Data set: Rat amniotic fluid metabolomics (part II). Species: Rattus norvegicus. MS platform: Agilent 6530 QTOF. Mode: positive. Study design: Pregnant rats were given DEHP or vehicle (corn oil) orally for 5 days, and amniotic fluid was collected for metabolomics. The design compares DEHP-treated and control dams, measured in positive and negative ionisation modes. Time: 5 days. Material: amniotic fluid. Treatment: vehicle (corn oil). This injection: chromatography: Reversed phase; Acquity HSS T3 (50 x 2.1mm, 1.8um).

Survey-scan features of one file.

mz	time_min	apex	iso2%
539.412	22.09	6.7e3	-
575.313	22.09	6.2e3	-
299.634	22.09	5.8e3	-
582.294	22.09	5.2e3	-
634.310	22.09	4.8e3	-
600.275	22.09	4.5e3	-
293.644	22.09	3.8e3	-
429.778	22.09	3.6e3	-
312.631	22.09	3.5e3	-
610.319	22.09	3.4e3	-
320.623	22.09	3.1e3	-
626.278	22.09	3.1e3	-
388.530	22.09	3.1e3	-
574.299	22.09	3.1e3	-
440.770	22.09	2.8e3	-
602.275	22.09	2.2e3	-
308.625	22.09	1.8e3	-
571.310	22.09	1.7e3	-
478.294	22.10	8.3e3	-
623.368	22.10	7.4e3	-
554.290	22.10	7.3e3	-
530.293	22.10	5.2e3	-
600.468	22.10	3.1e3	-
624.359	22.10	2.9e3	-
299.140	22.10	2.8e3	-
577.363	22.10	1.8e3	-
235.205	22.11	4.8e3	-
269.245	22.11	4.6e3	-
258.624	22.11	4.5e3	-
390.298	22.11	4.0e3	-
62.061	22.11	4.0e3	-
487.327	22.11	2.6e3	-
583.438	22.11	2.3e3	-
397.264	22.11	2.3e3	-
500.275	22.11	2.1e3	-
497.198	22.11	2.1e3	-
433.258	22.11	1.7e3	-
419.278	22.12	7.1e3	-
421.338	22.12	6.2e3	-
547.378	22.12	6.0e3	-
310.238	22.12	3.9e3	-
190.628	22.12	3.5e3	-
399.228	22.12	3.4e3	-
529.297	22.12	2.8e3	-
399.357	22.12	2.7e3	-
420.757	22.12	2.4e3	-
420.276	22.12	2.1e3	-
400.223	22.12	1.9e3	-
251.199	22.12	1.8e3	-
649.450	22.12	8.2e3	-
380.251	22.12	5.5e3	-
398.223	22.12	3.8e3	-
417.778	22.12	3.0e3	-
396.213	22.12	2.7e3	-
311.698	22.12	2.2e3	-
279.225	22.12	2.0e3	-
667.393	22.12	2.0e3	-
383.252	22.12	1.9e3	-
263.198	22.12	1.8e3	-
343.224	22.12	1.8e3	-
453.297	22.12	1.7e3	-
333.246	22.13	7.6e3	-
467.245	22.13	7.4e3	-
591.405	22.13	4.6e3	-
369.250	22.13	4.4e3	-
309.623	22.13	3.1e3	-
693.476	22.13	2.6e3	-
140.068	22.13	2.5e3	-
276.636	22.13	2.1e3	-
395.239	22.13	1.7e3	-
185.991	22.14	4.3e3	-
171.105	22.14	2.9e3	-
145.078	22.14	2.2e3	-
350.303	22.15	6.4e3	-
454.295	22.15	4.0e3	-
295.212	22.15	2.9e3	-
253.145	22.15	2.8e3	-
246.625	22.15	2.6e3	-
171.100	22.15	2.1e3	-
366.289	22.15	2.0e3	-
469.254	22.15	1.9e3	-
635.435	22.16	2.7e3	-
405.240	22.16	2.4e3	-
679.462	22.16	1.9e3	-
194.117	22.16	1.8e3	-
308.238	22.16	1.7e3	-
294.177	22.17	4.6e3	-
97.970	22.17	3.8e3	-
352.250	22.17	2.4e3	-
280.160	22.17	2.0e3	-
338.245	22.17	1.8e3	-
307.243	22.17	8.5e3	-
336.251	22.17	2.0e3	-
401.262	22.17	1.9e3	-
284.165	22.17	1.8e3	-
185.111	22.18	4.3e3	-
345.237	22.18	2.3e3	-
146.958	22.18	2.2e3	-
408.234	22.18	1.7e3	-
385.287	22.19	4.3e3	-
293.217	22.19	2.3e3	-
499.373	22.19	1.9e3	-
546.379	22.19	1.8e3	-
214.143	22.19	1.7e3	-
331.226	22.20	5.0e3	-
367.242	22.20	2.6e3	-
143.029	22.20	2.5e3	-
427.257	22.20	2.2e3	-
133.973	22.20	1.8e3	-
295.216	22.21	2.3e3	-
382.260	22.21	2.1e3	-
328.197	22.21	2.0e3	-
505.241	22.21	2.0e3	-
140.962	22.22	5.8e3	-
144.066	22.22	3.0e3	-
211.933	22.22	2.5e3	-
343.212	22.22	2.4e3	-
92.474	22.22	2.4e3	-
463.764	22.22	1.9e3	-
337.105	22.22	1.8e3	-
337.256	22.22	8.5e3	-
357.240	22.22	7.9e3	-
381.246	22.22	5.0e3	-
185.108	22.22	4.0e3	-
341.259	22.22	3.2e3	-
319.234	22.22	2.6e3	-
303.230	22.22	2.5e3	-
483.370	22.22	2.5e3	-
368.263	22.22	2.2e3	-
727.461	22.23	6.4e3	-
397.240	22.23	3.5e3	-
771.485	22.24	4.0e3	-
355.257	22.24	2.5e3	-
269.645	22.25	7.6e3	-
296.150	22.25	3.8e3	-
419.258	22.25	3.8e3	-
815.512	22.25	2.5e3	-
280.171	22.25	2.3e3	-
534.296	22.26	8.3e3	-
526.303	22.26	8.2e3	-
277.633	22.26	7.7e3	-
275.635	22.26	7.1e3	-
298.146	22.26	7.0e3	-
356.528	22.26	6.6e3	-
528.312	22.26	6.0e3	-
433.785	22.26	5.4e3	-
570.265	22.26	4.8e3	-
463.273	22.26	4.8e3	-
296.629	22.26	4.4e3	-
557.291	22.26	4.2e3	-
417.772	22.26	4.2e3	-
441.283	22.26	4.0e3	-
598.267	22.26	3.8e3	-
440.792	22.26	3.8e3	-
763.479	22.26	3.6e3	-
318.612	22.26	3.1e3	-
275.136	22.26	2.4e3	-
672.255	22.26	2.2e3	-
600.265	22.26	2.0e3	-
472.251	22.26	1.8e3	-
590.237	22.26	1.7e3	-
155.128	22.26	1.7e3	-
277.214	22.27	7.3e3	-
494.283	22.27	6.2e3	-
476.276	22.27	5.3e3	-
368.425	22.27	3.2e3	-
416.770	22.27	3.0e3	-
485.297	22.27	2.4e3	-
602.273	22.27	2.4e3	-
406.330	22.27	5.1e3	-
507.806	22.27	1.7e3	-
480.309	22.28	4.4e3	-
292.656	22.29	8.3e3	-
546.357	22.29	7.9e3	-
504.311	22.29	2.8e3	-
227.148	22.29	1.8e3	-
184.112	22.30	3.0e3	-
355.263	22.30	2.5e3	-
382.264	22.30	1.7e3	-
299.259	22.31	7.1e3	-
291.165	22.31	4.9e3	-
365.267	22.31	4.2e3	-
403.241	22.31	4.2e3	-
413.249	22.31	1.8e3	-
443.325	22.31	1.7e3	-
505.298	22.32	8.0e3	-
357.239	22.32	5.5e3	-
179.117	22.32	2.2e3	-
609.350	22.32	1.7e3	-
411.287	22.32	6.0e3	-
214.917	22.32	4.8e3	-
339.246	22.32	4.3e3	-
201.132	22.32	3.0e3	-
324.256	22.32	2.5e3	-
338.261	22.32	2.4e3	-
392.299	22.32	2.0e3	-
117.957	22.32	1.8e3	-
214.984	22.32	1.7e3	-
304.655	22.33	5.7e3	-
414.430	22.33	2.4e3	-
